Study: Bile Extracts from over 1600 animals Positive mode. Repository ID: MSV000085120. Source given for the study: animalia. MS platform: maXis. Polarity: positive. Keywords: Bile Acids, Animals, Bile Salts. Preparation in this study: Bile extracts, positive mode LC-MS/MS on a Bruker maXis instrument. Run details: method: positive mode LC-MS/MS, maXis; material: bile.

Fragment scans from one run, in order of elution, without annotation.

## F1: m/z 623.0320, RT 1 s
+++ [above 20% of base peak]: m/z 393.970 / 455.988 / 475.993 / 477.988 / 540.005 / 558.016 / 623.032
++ [5-20%]: m/z 269.933 / 289.946 / 331.952 / 333.947 / 351.962 / 353.952 / 411.982 / 413.978 / 415.971 / 457.988 / 478.982 / 541.008 / 559.019
+ [below 5%]: m/z 248.976 / 395.970

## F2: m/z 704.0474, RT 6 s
+++ [above 20% of base peak]: m/z 643.963 / 644.013
++ [5-20%]: m/z 397.824 / 428.971 / 582.006 / 602.025 / 643.900 / 644.978 / 645.035

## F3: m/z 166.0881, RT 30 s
+++ [above 20% of base peak]: m/z 103.053 / 120.080
++ [5-20%]: m/z 121.085
+ [below 5%]: m/z 107.069 / 119.082 / 131.056

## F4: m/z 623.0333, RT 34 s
+++ [above 20% of base peak]: m/z 393.971 / 475.993 / 477.988 / 540.008 / 558.020 / 623.034
++ [5-20%]: m/z 269.940 / 287.944 / 289.941 / 291.941 / 331.955 / 351.961 / 395.970 / 413.974 / 415.974 / 455.988 / 457.983 / 478.993 / 541.011
+ [below 5%]: m/z 333.946 / 353.959 / 559.020

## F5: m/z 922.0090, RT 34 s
+++ [above 20% of base peak]: m/z 922.019
++ [5-20%]: m/z 96.923 / 291.058 / 728.513
+ [below 5%]: m/z 789.977

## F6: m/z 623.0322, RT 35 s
+++ [above 20% of base peak]: m/z 393.968 / 475.994 / 477.990 / 540.005 / 558.016 / 623.032
++ [5-20%]: m/z 125.991 / 289.944 / 290.925 / 329.963 / 331.952 / 351.962 / 353.955 / 373.965 / 413.978 / 415.971 / 455.990 / 457.980 / 541.009
+ [below 5%]: m/z 291.935 / 311.947 / 478.986

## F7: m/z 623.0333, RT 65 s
+++ [above 20% of base peak]: m/z 393.969 / 475.993 / 477.991 / 540.006 / 558.018 / 623.032
++ [5-20%]: m/z 125.992 / 269.934 / 289.945 / 331.953 / 351.962 / 373.962 / 413.978 / 415.971 / 455.988 / 457.986 / 478.992 / 541.011
+ [below 5%]: m/z 287.947 / 395.964 / 411.982 / 559.015

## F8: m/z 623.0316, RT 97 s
+++ [above 20% of base peak]: m/z 393.971 / 455.987 / 475.991 / 477.989 / 540.004 / 558.019 / 623.033
++ [5-20%]: m/z 125.993 / 289.944 / 329.959 / 331.954 / 333.945 / 351.962 / 352.942 / 413.975 / 415.972 / 457.987 / 478.976 / 541.006 / 559.023
+ [below 5%]: m/z 274.931 / 373.964

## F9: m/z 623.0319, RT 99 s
+++ [above 20% of base peak]: m/z 393.971 / 455.986 / 475.995 / 477.990 / 540.006 / 558.020 / 623.033
++ [5-20%]: m/z 269.941 / 287.946 / 289.940 / 290.928 / 329.957 / 331.954 / 351.958 / 395.965 / 413.978 / 415.971 / 457.985 / 478.983 / 541.000
+ [below 5%]: m/z 311.944 / 559.023

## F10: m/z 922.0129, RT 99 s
+++ [above 20% of base peak]: m/z 922.009
++ [5-20%]: m/z 262.901 / 603.030 / 829.776

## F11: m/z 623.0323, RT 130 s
+++ [above 20% of base peak]: m/z 393.969 / 455.987 / 475.993 / 477.988 / 540.005 / 558.018 / 623.033
++ [5-20%]: m/z 269.938 / 289.946 / 290.925 / 291.938 / 331.953 / 351.958 / 352.945 / 353.955 / 371.968 / 373.965 / 395.965 / 413.976 / 415.971 / 457.983 / 541.008

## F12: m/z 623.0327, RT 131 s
+++ [above 20% of base peak]: m/z 393.970 / 475.991 / 477.991 / 540.006 / 558.015 / 623.033
++ [5-20%]: m/z 269.937 / 289.943 / 331.952 / 351.958 / 413.978 / 415.971 / 455.991 / 457.982 / 539.914 / 541.010
+ [below 5%]: m/z 274.931 / 287.953 / 290.932 / 333.946 / 416.955 / 478.984

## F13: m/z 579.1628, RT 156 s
+++ [above 20% of base peak]: m/z 301.074
++ [5-20%]: m/z 144.067 / 167.122 / 174.090 / 184.060 / 227.172 / 257.146 / 283.119 / 289.109 / 291.109 / 298.174 / 299.073 / 299.105 / 300.124 / 301.126 / 302.075 / 303.077 / 311.193 / 313.117 / 323.045 / 334.096 / 345.066

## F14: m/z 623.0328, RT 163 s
+++ [above 20% of base peak]: m/z 393.969 / 455.987 / 475.994 / 477.989 / 540.005 / 558.018 / 623.034
++ [5-20%]: m/z 269.941 / 289.940 / 291.939 / 329.962 / 331.953 / 333.950 / 351.961 / 353.958 / 395.958 / 413.978 / 415.972 / 457.986 / 478.993 / 541.010 / 559.024

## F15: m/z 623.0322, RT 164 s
+++ [above 20% of base peak]: m/z 393.970 / 455.987 / 475.994 / 477.989 / 540.006 / 558.015 / 623.032
++ [5-20%]: m/z 287.947 / 289.940 / 331.952 / 351.959 / 353.957 / 413.977 / 415.972 / 457.986 / 541.010 / 559.021
+ [below 5%]: m/z 269.937 / 290.929 / 329.954 / 373.960 / 395.966

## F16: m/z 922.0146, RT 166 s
+++ [above 20% of base peak]: m/z 922.011
++ [5-20%]: m/z 269.078 / 301.063 / 308.085 / 428.108 / 612.165 / 670.048 / 686.210 / 709.299

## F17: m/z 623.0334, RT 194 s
+++ [above 20% of base peak]: m/z 393.968 / 475.993 / 477.990 / 540.006 / 558.018 / 623.033
++ [5-20%]: m/z 287.948 / 289.943 / 290.932 / 291.940 / 331.956 / 351.956 / 353.957 / 413.973 / 415.970 / 455.990 / 457.983 / 478.984 / 541.010
+ [below 5%]: m/z 333.956 / 349.960 / 373.961

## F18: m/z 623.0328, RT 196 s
+++ [above 20% of base peak]: m/z 393.971 / 455.987 / 475.993 / 477.989 / 540.004 / 558.016 / 623.033
++ [5-20%]: m/z 289.945 / 329.960 / 331.950 / 351.958 / 353.955 / 395.968 / 413.975 / 415.974 / 457.980 / 478.975 / 541.011
+ [below 5%]: m/z 204.976 / 245.941 / 269.935 / 287.943

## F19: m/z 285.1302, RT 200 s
+++ [above 20% of base peak]: m/z 285.129
++ [5-20%]: m/z 117.070 / 122.076 / 122.096 / 168.107 / 175.071 / 194.094 / 194.112 / 206.168 / 214.053 / 224.061 / 224.121 / 224.173 / 228.109 / 245.073 / 256.166 / 257.105 / 283.188
+ [below 5%]: m/z 147.079 / 150.966 / 161.103 / 188.045

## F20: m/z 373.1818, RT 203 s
+++ [above 20% of base peak]: m/z 196.133 / 197.117 / 373.185
++ [5-20%]: m/z 109.066 / 125.058 / 133.099 / 141.019 / 141.056 / 151.105 / 172.057 / 179.109 / 184.077 / 189.122 / 197.069 / 198.122 / 201.085 / 201.129 / 262.122 / 262.146 / 281.182 / 283.166 / 371.175

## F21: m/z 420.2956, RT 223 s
+++ [above 20% of base peak]: m/z 229.142 / 233.073
++ [5-20%]: m/z 109.101 / 142.123 / 155.111 / 173.113 / 179.125 / 184.076 / 189.107 / 196.133 / 211.109 / 219.062 / 230.148 / 234.062 / 234.083 / 235.091 / 236.066 / 247.074 / 263.085 / 331.210 / 369.100 / 401.176

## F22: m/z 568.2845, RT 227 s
+++ [above 20% of base peak]: m/z 184.075
++ [5-20%]: m/z 112.085 / 125.002 / 129.102 / 130.098 / 138.063 / 185.077 / 217.087 / 260.126 / 261.040 / 274.137 / 297.128 / 309.134 / 313.149 / 323.098 / 323.144 / 329.129 / 407.151 / 423.158 / 432.791 / 516.269 / 568.288

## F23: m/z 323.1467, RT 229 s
+++ [above 20% of base peak]: m/z 290.207 / 323.147
++ [5-20%]: m/z 123.046 / 130.076 / 140.084 / 159.084 / 161.132 / 175.063 / 177.039 / 189.146 / 190.133 / 208.064 / 244.088 / 271.187 / 272.213 / 292.195 / 304.207 / 305.185
+ [below 5%]: m/z 149.100 / 156.076 / 184.077 / 195.076

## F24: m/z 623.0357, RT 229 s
+++ [above 20% of base peak]: m/z 393.970 / 455.986 / 475.992 / 477.989 / 540.006 / 558.018 / 623.033
++ [5-20%]: m/z 289.942 / 290.928 / 323.144 / 329.959 / 331.953 / 351.958 / 353.955 / 395.964 / 413.975 / 415.972 / 541.007
+ [below 5%]: m/z 333.948 / 373.964 / 457.983 / 478.979

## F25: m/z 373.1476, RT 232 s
+++ [above 20% of base peak]: m/z 179.108 / 197.118
++ [5-20%]: m/z 107.050 / 123.042 / 133.107 / 137.055 / 141.021 / 141.057 / 144.075 / 151.110 / 161.061 / 174.055 / 179.072 / 180.105 / 198.121 / 201.080 / 205.044 / 234.105 / 245.090
+ [below 5%]: m/z 207.102 / 282.079 / 371.137

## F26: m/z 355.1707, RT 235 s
+++ [above 20% of base peak]: m/z 355.166
++ [5-20%]: m/z 97.030 / 119.082 / 137.064 / 137.101 / 140.073 / 149.115 / 156.110 / 165.098 / 180.046 / 180.094 / 201.118 / 229.098 / 237.125 / 277.092 / 277.215 / 281.132 / 291.194 / 308.137 / 310.111 / 353.183 / 353.221

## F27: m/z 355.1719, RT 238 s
+++ [above 20% of base peak]: m/z 355.174
++ [5-20%]: m/z 97.062 / 105.073 / 122.060 / 126.087 / 135.083 / 136.043 / 149.093 / 151.079 / 181.106 / 184.116 / 195.126 / 208.140 / 209.108 / 229.104 / 235.090 / 241.149 / 245.068 / 279.162 / 323.229 / 353.158 / 353.185

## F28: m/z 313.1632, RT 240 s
+++ [above 20% of base peak]: m/z 95.049 / 109.100 / 110.105 / 121.099 / 139.093 / 139.120 / 145.101 / 159.095 / 163.089 / 163.115 / 167.112 / 169.103 / 180.116 / 185.118 / 185.135 / 209.107 / 230.146 / 253.164 / 267.051 / 281.144 / 289.084 / 299.154

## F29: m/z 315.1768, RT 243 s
+++ [above 20% of base peak]: m/z 315.178
++ [5-20%]: m/z 107.055 / 112.077 / 119.086 / 125.026 / 130.124 / 153.091 / 166.122 / 168.090 / 180.133 / 184.077 / 184.129 / 189.126 / 193.123 / 196.133 / 203.122 / 216.164 / 279.070 / 282.173 / 284.161 / 284.184 / 299.148

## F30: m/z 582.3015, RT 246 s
+++ [above 20% of base peak]: m/z 104.107 / 184.074
++ [5-20%]: m/z 185.075 / 582.303
+ [below 5%]: m/z 125.000 / 258.111 / 564.280

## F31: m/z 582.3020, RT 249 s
+++ [above 20% of base peak]: m/z 184.072
++ [5-20%]: m/z 104.109 / 179.046 / 179.141 / 185.073 / 247.094 / 258.096 / 267.120 / 277.100 / 281.139 / 323.137 / 323.192 / 324.177 / 325.169 / 339.174 / 380.177 / 381.202 / 381.227 / 466.260 / 580.203 / 580.241 / 580.318

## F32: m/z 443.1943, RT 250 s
+++ [above 20% of base peak]: m/z 245.071 / 259.086 / 277.095
++ [5-20%]: m/z 189.048 / 225.111 / 241.076 / 278.099
+ [below 5%]: m/z 226.107 / 227.062 / 239.127 / 241.143 / 242.082 / 260.074 / 279.096 / 282.097 / 300.105 / 441.233

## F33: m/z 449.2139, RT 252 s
+++ [above 20% of base peak]: m/z 247.093
++ [5-20%]: m/z 111.087 / 121.102 / 136.062 / 144.065 / 153.050 / 168.077 / 187.081 / 201.080 / 209.131 / 211.105 / 213.119 / 221.097 / 225.114 / 248.093 / 260.167 / 263.023 / 267.164 / 280.110 / 289.103 / 313.124 / 447.228

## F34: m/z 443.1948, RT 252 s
+++ [above 20% of base peak]: m/z 225.104 / 245.066 / 259.089 / 277.097 / 441.196 / 441.246
++ [5-20%]: m/z 109.067 / 140.073 / 185.095 / 197.134 / 220.143 / 227.106 / 239.118 / 241.083 / 241.141 / 247.085 / 277.052 / 278.103 / 285.116 / 351.190 / 425.240 / 440.267

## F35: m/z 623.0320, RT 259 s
+++ [above 20% of base peak]: m/z 393.970 / 455.990 / 475.992 / 477.987 / 540.007 / 558.018 / 623.033
++ [5-20%]: m/z 184.072 / 269.934 / 289.943 / 291.937 / 331.953 / 333.951 / 351.958 / 373.966 / 395.965 / 413.976 / 415.972 / 457.985 / 541.008
+ [below 5%]: m/z 125.992 / 287.951

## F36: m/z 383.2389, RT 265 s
+++ [above 20% of base peak]: m/z 381.187 / 381.218 / 383.238
++ [5-20%]: m/z 117.071 / 131.052 / 137.099 / 139.142 / 147.061 / 151.112 / 161.101 / 166.082 / 201.079 / 204.063 / 221.161 / 227.143 / 231.092 / 237.140 / 255.171 / 282.179 / 286.153 / 331.200 / 363.201

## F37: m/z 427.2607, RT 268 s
+++ [above 20% of base peak]: m/z 425.242 / 427.258
++ [5-20%]: m/z 101.060 / 121.028 / 135.083 / 151.081 / 151.106 / 153.094 / 171.099 / 180.082 / 197.127 / 200.113 / 211.100 / 241.131 / 247.090 / 257.120 / 261.095 / 269.144 / 278.164 / 287.024 / 359.206 / 409.213

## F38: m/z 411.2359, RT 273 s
+++ [above 20% of base peak]: m/z 411.236
++ [5-20%]: m/z 125.096 / 207.125 / 217.148 / 257.175 / 393.232 / 409.176 / 409.223
+ [below 5%]: m/z 102.053 / 149.060 / 165.060 / 193.137 / 195.101 / 209.111 / 211.153 / 225.091 / 225.145 / 225.164 / 227.118 / 237.106 / 238.122 / 380.260

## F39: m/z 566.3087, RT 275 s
+++ [above 20% of base peak]: m/z 104.106 / 184.074
++ [5-20%]: m/z 185.077 / 209.120 / 258.112 / 281.131 / 283.155 / 305.127 / 566.308
+ [below 5%]: m/z 95.085 / 148.057 / 236.121 / 239.121 / 261.112 / 277.188 / 307.146 / 310.134 / 311.144 / 351.217 / 360.192 / 365.223 / 536.317

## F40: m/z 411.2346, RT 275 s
+++ [above 20% of base peak]: m/z 409.217 / 411.233
++ [5-20%]: m/z 125.099 / 127.053 / 127.076 / 155.089 / 163.113 / 173.095 / 184.077 / 196.171 / 209.091 / 211.093 / 225.109 / 255.160 / 282.153 / 317.131 / 364.202 / 409.143 / 409.273
+ [below 5%]: m/z 379.260 / 393.198 / 393.306

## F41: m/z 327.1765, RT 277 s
+++ [above 20% of base peak]: m/z 327.176
++ [5-20%]: m/z 109.106 / 111.083 / 119.081 / 123.112 / 125.063 / 135.133 / 147.089 / 149.094 / 153.078 / 161.089 / 165.083 / 177.120 / 196.043 / 206.157 / 233.034 / 235.135 / 245.095 / 251.039 / 265.163 / 312.124 / 325.209

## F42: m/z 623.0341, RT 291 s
+++ [above 20% of base peak]: m/z 393.972 / 455.987 / 475.994 / 477.987 / 540.007 / 558.014 / 623.032
++ [5-20%]: m/z 269.932 / 287.948 / 289.942 / 290.929 / 292.927 / 331.956 / 351.967 / 353.956 / 373.965 / 395.968 / 413.977 / 415.970 / 416.949 / 457.988 / 541.006

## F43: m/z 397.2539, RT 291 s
+++ [above 20% of base peak]: m/z 395.216 / 397.255
++ [5-20%]: m/z 97.033 / 97.065 / 111.045 / 117.062 / 121.100 / 135.117 / 161.062 / 161.130 / 167.108 / 179.076 / 193.118 / 206.115 / 209.122 / 219.100 / 225.113 / 235.145 / 239.082 / 252.172 / 282.249 / 297.125

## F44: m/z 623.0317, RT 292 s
+++ [above 20% of base peak]: m/z 393.970 / 455.983 / 475.996 / 477.990 / 540.007 / 558.017 / 623.033
++ [5-20%]: m/z 269.936 / 289.943 / 290.924 / 331.955 / 333.947 / 351.964 / 353.953 / 395.966 / 413.978 / 415.971 / 457.980 / 478.981 / 541.011
+ [below 5%]: m/z 287.948 / 391.969

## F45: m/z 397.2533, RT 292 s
+++ [above 20% of base peak]: m/z 395.232 / 397.254
++ [5-20%]: m/z 147.084 / 152.081 / 167.158 / 172.133 / 193.121 / 195.095 / 206.169 / 210.130 / 212.138 / 221.115 / 236.143 / 239.143 / 240.160 / 295.147 / 333.145 / 335.126 / 340.205 / 363.218 / 363.269 / 378.233

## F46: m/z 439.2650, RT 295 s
+++ [above 20% of base peak]: m/z 439.263
++ [5-20%]: m/z 269.133 / 339.177
+ [below 5%]: m/z 109.103 / 112.079 / 137.061 / 166.163 / 169.068 / 193.127 / 229.143 / 253.143 / 270.122 / 307.148 / 310.164 / 323.151 / 326.221 / 340.181 / 357.186 / 357.238 / 437.216 / 437.246 / 437.311

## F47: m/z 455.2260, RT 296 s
+++ [above 20% of base peak]: m/z 453.255 / 453.283 / 455.226
++ [5-20%]: m/z 125.098 / 183.059 / 201.161 / 221.139 / 225.115 / 245.051 / 253.121 / 264.140 / 266.133 / 267.115 / 283.161 / 305.123 / 326.173 / 344.167 / 425.218 / 439.242 / 440.252 / 452.296 / 453.217

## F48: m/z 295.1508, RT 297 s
+++ [above 20% of base peak]: m/z 295.153
++ [5-20%]: m/z 95.053 / 107.089 / 109.059 / 145.104 / 163.117 / 181.144 / 277.159
+ [below 5%]: m/z 123.007 / 123.049 / 151.119 / 155.088 / 165.090 / 198.060 / 212.172 / 218.111 / 218.170 / 239.010 / 250.187 / 265.059 / 293.212

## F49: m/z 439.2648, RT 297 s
+++ [above 20% of base peak]: m/z 439.265
++ [5-20%]: m/z 253.143 / 269.139 / 270.140 / 339.175 / 437.239
+ [below 5%]: m/z 168.062 / 179.110 / 184.075 / 190.082 / 191.103 / 193.114 / 223.112 / 271.074 / 305.124 / 339.097 / 340.175 / 357.188 / 407.224 / 409.217 / 419.326 / 437.281

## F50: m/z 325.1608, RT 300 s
+++ [above 20% of base peak]: m/z 325.160
++ [5-20%]: m/z 95.088 / 107.052 / 107.072 / 109.066 / 109.102 / 119.083 / 121.105 / 125.095 / 131.088 / 133.108 / 135.123 / 151.116 / 163.107 / 165.129 / 171.120 / 173.112 / 179.144 / 209.123 / 226.123 / 233.053 / 277.201

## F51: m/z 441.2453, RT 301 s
+++ [above 20% of base peak]: m/z 217.147 / 225.108 / 281.140 / 439.234 / 439.269
++ [5-20%]: m/z 107.083 / 122.052 / 125.096 / 129.054 / 137.098 / 169.049 / 173.139 / 183.094 / 184.075 / 191.106 / 225.070 / 294.096 / 297.175 / 347.235 / 393.221 / 439.158 / 439.327

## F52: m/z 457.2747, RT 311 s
+++ [above 20% of base peak]: m/z 109.063 / 135.111 / 163.114 / 181.115 / 194.125 / 197.085 / 199.095 / 201.095 / 205.121 / 209.120 / 212.172 / 255.153 / 256.170 / 258.168 / 281.132 / 425.243 / 439.281 / 454.371 / 455.177 / 455.229 / 455.294
++ [5-20%]: m/z 375.243

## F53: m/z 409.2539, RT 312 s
+++ [above 20% of base peak]: m/z 407.238 / 409.252
++ [5-20%]: m/z 175.112 / 239.172 / 248.108 / 295.145 / 349.230 / 377.194 / 393.217
+ [below 5%]: m/z 129.072 / 139.034 / 145.101 / 175.031 / 188.132 / 199.114 / 213.115 / 225.113 / 233.153 / 277.082 / 280.193 / 343.208 / 376.213

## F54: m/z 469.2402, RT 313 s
+++ [above 20% of base peak]: m/z 469.239
++ [5-20%]: m/z 184.073 / 255.158 / 467.253
+ [below 5%]: m/z 149.133 / 168.101 / 172.135 / 185.139 / 239.098 / 239.123 / 247.122 / 267.125 / 268.215 / 288.130 / 340.246 / 369.204 / 409.254 / 439.221 / 439.270 / 449.221 / 453.283 / 466.202

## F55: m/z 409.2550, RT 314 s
+++ [above 20% of base peak]: m/z 407.235 / 409.254
++ [5-20%]: m/z 107.079 / 117.070 / 125.100 / 165.114 / 191.120 / 203.100 / 209.127 / 210.095 / 218.122 / 239.180 / 269.103 / 269.138 / 273.229 / 339.224 / 349.230 / 360.186 / 378.237 / 379.203 / 389.191 / 390.216

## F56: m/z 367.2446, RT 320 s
+++ [above 20% of base peak]: m/z 365.229 / 367.244
++ [5-20%]: m/z 105.073 / 133.067 / 209.114 / 325.261
+ [below 5%]: m/z 107.085 / 109.101 / 119.082 / 123.086 / 129.071 / 131.087 / 151.078 / 155.142 / 157.102 / 167.083 / 171.060 / 184.063 / 187.144 / 193.125 / 242.137 / 253.106

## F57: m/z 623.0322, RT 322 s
+++ [above 20% of base peak]: m/z 455.982 / 475.989 / 477.991 / 540.005 / 558.014 / 623.030
++ [5-20%]: m/z 125.991 / 289.943 / 290.927 / 311.949 / 331.953 / 351.957 / 352.951 / 353.954 / 373.965 / 393.969 / 395.967 / 413.974 / 415.971 / 457.982 / 478.992 / 541.003

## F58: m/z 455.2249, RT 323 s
+++ [above 20% of base peak]: m/z 455.226
++ [5-20%]: m/z 105.073 / 184.077 / 227.130 / 253.113 / 397.259 / 453.233 / 453.275
+ [below 5%]: m/z 95.040 / 182.160 / 195.096 / 196.119 / 197.078 / 198.084 / 220.064 / 225.099 / 267.137 / 305.152 / 343.171 / 422.205 / 437.248 / 452.237

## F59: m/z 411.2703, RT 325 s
+++ [above 20% of base peak]: m/z 411.267
++ [5-20%]: m/z 269.133 / 283.150 / 409.201 / 409.252
+ [below 5%]: m/z 128.143 / 149.091 / 167.061 / 168.141 / 199.130 / 225.106 / 225.150 / 265.170 / 270.135 / 284.142 / 312.223 / 313.180 / 313.228 / 337.215 / 353.202 / 391.245 / 409.147

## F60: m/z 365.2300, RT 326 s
+++ [above 20% of base peak]: m/z 365.227
++ [5-20%]: m/z 95.089 / 145.095 / 169.112 / 179.103 / 242.133 / 250.254 / 310.269 / 311.279 / 363.202
+ [below 5%]: m/z 131.087 / 153.048 / 163.075 / 168.988 / 177.141 / 193.123 / 209.120 / 218.120 / 275.202 / 311.243 / 327.213 / 333.167

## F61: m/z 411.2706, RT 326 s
+++ [above 20% of base peak]: m/z 409.258 / 411.270
++ [5-20%]: m/z 109.101 / 131.084 / 135.047 / 135.116 / 139.116 / 148.079 / 175.107 / 201.138 / 209.126 / 221.159 / 224.156 / 225.117 / 239.102 / 269.130 / 280.205 / 283.156 / 311.176 / 348.213 / 365.224 / 409.217

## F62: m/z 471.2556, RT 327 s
+++ [above 20% of base peak]: m/z 184.074 / 471.258
++ [5-20%]: m/z 104.109 / 185.071 / 439.231 / 439.258 / 469.288
+ [below 5%]: m/z 137.093 / 145.104 / 181.084 / 183.106 / 197.079 / 209.122 / 215.130 / 225.066 / 225.105 / 231.129 / 243.154 / 267.118 / 281.137 / 437.258 / 469.234

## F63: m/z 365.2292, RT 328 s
+++ [above 20% of base peak]: m/z 365.229
++ [5-20%]: m/z 161.103 / 251.125 / 258.179 / 275.107 / 332.209 / 349.229 / 363.215
+ [below 5%]: m/z 95.083 / 111.083 / 153.021 / 163.112 / 171.106 / 174.037 / 175.066 / 189.094 / 193.077 / 220.110 / 229.072 / 239.123 / 310.271 / 347.216
